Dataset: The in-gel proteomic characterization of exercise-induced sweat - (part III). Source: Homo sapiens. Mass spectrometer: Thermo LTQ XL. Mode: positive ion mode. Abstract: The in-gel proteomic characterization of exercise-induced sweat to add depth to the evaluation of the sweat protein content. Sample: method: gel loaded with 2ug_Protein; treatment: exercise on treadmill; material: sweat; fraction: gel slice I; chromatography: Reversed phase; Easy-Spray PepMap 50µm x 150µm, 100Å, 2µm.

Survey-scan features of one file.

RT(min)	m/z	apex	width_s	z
46.00	1136.186	8.2e3	51	-
46.14	1048.211	4.9e4	26	-
46.14	1047.543	3.3e4	26	1
46.14	1473.898	3.1e4	34	3
46.14	946.822	2.7e4	42	-
46.14	947.156	1.9e4	34	-
46.14	1487.216	1.7e4	42	-
46.14	1479.907	1.7e4	34	3
46.14	1489.219	1.4e4	34	-
46.14	1487.548	1.2e4	42	-
46.14	1487.898	9.6e3	58	1
46.14	945.819	4.6e3	51	-
46.29	1063.952	4.0e4	42	-
46.29	1050.149	3.3e4	26	-
46.29	1050.350	2.7e4	26	-
46.29	1044.543	1.5e4	34	-
46.29	1045.144	1.5e4	42	-
46.29	944.491	1.1e4	100	-
46.29	987.475	7.4e3	67	-
46.29	1773.486	5.6e3	51	-
46.29	369.121	5.5e3	775	-
46.43	947.322	1.2e4	75	-
46.57	987.871	7.2e3	124	-
46.57	1127.826	6.8e3	75	-
46.57	1108.171	5.3e3	50	-
46.57	1204.579	4.7e3	173	-
46.57	1147.090	4.5e3	100	-
46.71	366.139	4.5e4	41	1
46.71	577.125	1.1e4	775	-
46.71	819.285	1.0e4	83	-
46.71	936.481	9.4e3	124	2
46.84	920.142	5.7e3	139	-
46.98	1041.546	3.2e4	25	-
46.98	1041.344	2.7e4	41	-
46.98	1047.349	2.2e4	41	-
46.98	1047.549	2.1e4	33	-
46.98	1041.143	1.7e4	33	1
46.98	976.536	1.1e4	82	2
46.98	446.118	9.1e3	485	-
46.98	965.063	8.5e3	124	-
46.98	1142.594	7.5e3	84	-
46.98	1038.142	4.6e3	90	-
47.11	1700.460	8.6e3	74	-
47.11	1700.956	8.1e3	74	-
47.11	1040.942	6.8e3	33	-
47.11	1004.041	6.3e3	106	-
47.11	651.143	4.0e3	163	-
47.26	1700.203	6.0e3	90	2
47.39	371.314	1.7e4	911	-
47.39	1737.471	1.2e4	74	-
47.39	921.975	8.4e3	108	-
47.39	1003.792	8.3e3	74	-
47.39	1773.490	7.5e3	57	-
47.39	932.478	7.4e3	82	-
47.39	372.099	6.2e3	344	-
47.39	1117.376	5.9e3	74	-
47.39	988.068	5.9e3	90	-
47.39	873.978	4.0e3	49	-
47.52	1104.564	3.4e4	41	-
47.52	1111.835	7.0e3	98	-
47.52	447.291	6.9e3	57	-
47.52	977.540	6.1e3	57	-
47.52	1138.836	6.0e3	82	-
47.52	1067.753	5.9e3	73	-
47.52	352.238	3.3e3	106	-
47.66	1003.540	4.7e3	57	-
47.66	584.799	3.5e3	41	-
47.80	1047.949	6.6e3	49	-
47.80	919.974	4.6e3	89	-
47.94	454.154	4.0e3	114	-
48.07	1151.295	1.5e4	32	-
48.07	1151.498	1.3e4	49	-
48.07	416.035	7.8e3	758	-
48.07	1068.314	6.0e3	57	-
48.07	945.823	5.5e3	65	-
48.07	665.094	5.0e3	49	-
48.07	1009.546	4.3e3	64	-
48.07	941.813	4.1e3	114	3
48.20	1151.897	1.2e4	24	-
48.20	1151.096	8.0e3	32	-
48.20	709.618	5.7e3	98	-
48.20	1087.598	5.2e3	115	-
48.20	447.115	4.9e3	272	-
48.20	1109.370	3.6e3	98	-
48.20	920.476	3.2e3	98	-
48.34	432.083	2.9e3	49	-
48.47	909.494	4.0e3	41	-
48.61	489.054	9.2e3	602	-
48.61	1104.896	6.7e3	32	-
48.61	417.032	6.3e3	296	-
48.61	1701.211	5.9e3	139	-
48.61	428.890	4.6e3	189	-
48.61	987.275	4.0e3	82	-
48.61	961.053	3.0e3	65	-
48.74	962.060	4.6e3	74	-
48.74	705.874	4.4e3	131	-
48.88	432.884	5.7e3	564	-
48.88	873.976	4.9e3	82	-
48.88	947.157	4.8e3	65	-
48.88	963.856	4.0e3	58	-
48.88	795.842	3.6e3	74	-
49.01	1609.176	9.3e3	41	-
49.01	741.194	3.5e3	33	-
49.16	959.201	2.6e4	25	3
49.16	1085.253	9.3e3	25	-
49.16	1609.678	6.9e3	50	-
49.16	799.375	2.3e3	140	-
49.29	1084.586	1.6e4	33	-
49.29	824.443	6.3e3	74	-
49.29	874.479	4.0e3	107	-
49.29	945.822	3.9e3	272	-
49.29	1614.920	3.6e3	41	-
49.29	1608.927	3.5e3	41	2
49.29	940.829	3.3e3	181	-
49.29	946.156	3.3e3	99	-
49.29	1047.876	3.1e3	75	-
49.29	1131.540	3.0e3	67	-
49.29	815.213	2.7e3	83	-
49.29	1041.142	2.3e3	58	-
49.43	1015.267	2.9e3	49	-
49.43	1390.728	2.6e3	41	-
49.56	984.670	5.8e3	99	-
49.56	1204.579	2.7e3	74	-
49.56	819.285	2.7e3	181	-
49.56	941.477	2.4e3	116	-
49.70	373.097	3.7e3	576	-
49.70	984.471	3.3e3	206	-
49.70	1116.781	2.6e3	58	-
49.85	1241.531	1.4e4	25	3
49.85	960.019	6.3e3	58	-
49.99	1064.956	3.7e3	66	-
49.99	1247.880	3.6e3	33	-
49.99	1050.350	3.4e3	58	-
49.99	937.150	2.2e3	83	-
49.99	659.240	2.2e3	108	-
50.12	941.813	3.3e3	123	-
50.12	1682.448	3.1e3	41	-
50.12	745.169	1.8e3	50	-
50.25	767.900	4.5e3	116	-
50.39	873.977	3.3e3	190	-
50.39	965.063	3.0e3	99	-
50.39	491.051	1.7e3	49	-
50.53	1361.515	4.7e3	58	-
50.53	889.234	4.2e3	33	-
50.53	1115.977	4.2e3	50	-
50.53	1361.766	4.0e3	66	-
50.67	1281.564	4.5e3	33	-
50.67	909.496	2.9e3	209	2
50.81	1427.113	1.2e4	25	-
50.81	1281.063	9.9e3	33	-
50.81	936.482	3.1e3	99	-
50.81	443.040	2.6e3	91	-
50.81	961.025	2.6e3	74	-
50.81	847.097	2.1e3	49	-
50.81	394.345	1.4e3	74	-
50.94	946.486	2.5e3	115	3
50.94	741.195	2.4e3	90	-
51.08	1609.178	8.5e3	49	-
51.08	1609.428	8.0e3	49	-
51.23	1609.680	6.5e3	49	-
51.23	874.479	3.3e3	98	-
51.23	960.518	2.4e3	140	-
51.37	961.258	7.8e3	73	-
51.37	768.402	4.1e3	406	-
51.37	988.075	2.9e3	90	-
51.37	987.273	2.9e3	74	-
51.37	1201.824	2.5e3	66	-
51.37	929.819	2.4e3	65	-
51.37	512.196	1.9e3	123	-
51.50	984.870	4.9e3	140	-
51.50	1012.601	2.1e3	90	-
51.62	1422.114	1.2e4	24	2
51.62	1422.364	1.2e4	24	2
51.62	1513.896	3.3e3	57	-
51.76	1687.949	3.6e3	48	-
51.76	946.155	2.6e3	147	-
52.04	1682.452	3.5e3	33	-
52.04	1116.180	3.3e3	100	-
52.17	835.691	2.5e3	62	-
52.30	963.861	2.1e3	69	-
52.43	964.260	1.6e4	29	-
52.43	930.149	8.1e3	68	-
52.43	987.673	4.6e3	77	-
52.43	965.063	4.3e3	54	-
52.43	987.876	3.7e3	62	-
52.43	940.828	2.6e3	45	-
52.43	420.992	2.1e3	62	-
52.43	684.203	2.0e3	91	-
52.43	521.133	1.8e3	108	-
52.52	483.351	1.4e4	53	1
52.52	514.214	9.1e3	21	-
52.52	500.378	6.0e3	60	-
52.66	890.233	2.3e3	252	-
52.66	1205.327	2.0e3	77	-
52.92	1116.579	4.6e3	75	-
53.05	940.496	7.0e3	31	-
53.05	956.525	4.2e3	46	-
53.05	909.997	3.1e3	46	-
53.05	959.537	2.0e3	53	-
53.16	965.063	3.1e3	61	-
